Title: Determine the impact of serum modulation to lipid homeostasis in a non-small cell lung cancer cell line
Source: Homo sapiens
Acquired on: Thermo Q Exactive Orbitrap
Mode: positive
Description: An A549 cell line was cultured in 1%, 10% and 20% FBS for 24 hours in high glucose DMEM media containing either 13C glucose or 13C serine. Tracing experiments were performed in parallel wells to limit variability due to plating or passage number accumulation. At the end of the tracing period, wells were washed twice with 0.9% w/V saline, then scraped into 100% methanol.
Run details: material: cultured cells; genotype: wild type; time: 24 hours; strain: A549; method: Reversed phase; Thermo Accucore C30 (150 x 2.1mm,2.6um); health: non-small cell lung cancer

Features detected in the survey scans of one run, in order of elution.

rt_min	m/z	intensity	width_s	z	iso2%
20.67	675.704	2.2e5	6	-	-
20.67	589.618	2.1e5	5	-	-
20.67	603.666	1.7e5	6	-	-
20.67	826.668	1.3e5	18	-	-
20.68	656.583	7.4e5	11	1	30
20.68	341.305	2.4e5	8	-	-
20.68	646.618	1.5e5	6	-	-
20.68	608.560	1.4e5	5	-	-
20.68	632.571	1.3e5	7	-	-
20.69	654.667	7.4e5	5	-	-
20.69	636.657	2.6e5	5	-	-
20.69	619.650	1.9e5	7	-	-
20.69	624.615	1.1e5	8	-	-
20.70	676.647	2.9e5	6	-	-
20.70	693.628	1.6e5	5	1	-
20.70	482.954	1.4e5	4	-	-
20.71	577.566	4.0e5	23	1	-
20.71	652.642	3.7e5	6	1	-
20.71	662.676	3.2e5	5	1	96
20.71	666.689	2.7e5	5	-	-
20.71	654.650	2.3e5	5	-	-
20.71	668.696	1.8e5	5	-	-
20.72	630.621	5.1e5	9	-	-
20.72	660.669	2.3e5	5	1	-
20.72	658.662	1.7e5	5	-	-
20.72	638.609	1.7e5	6	-	-
20.73	670.611	3.9e5	6	-	-
20.73	800.653	3.7e5	23	1	-
20.76	828.649	1.7e5	8	1	-
20.79	940.854	1.3e5	6	1	-
20.79	822.827	1.1e5	15	-	-
20.80	952.774	4.1e5	5	2	-
20.80	952.274	2.1e5	6	-	-
20.81	834.679	2.1e5	6	1	-
20.81	812.699	6.9e5	6	1	-
20.81	622.614	3.1e5	6	1	-
20.81	840.695	1.6e5	18	-	-
20.84	504.497	1.4e5	29	-	-
20.86	863.698	1.5e5	14	1	-
20.89	561.536	1.2e5	21	-	-
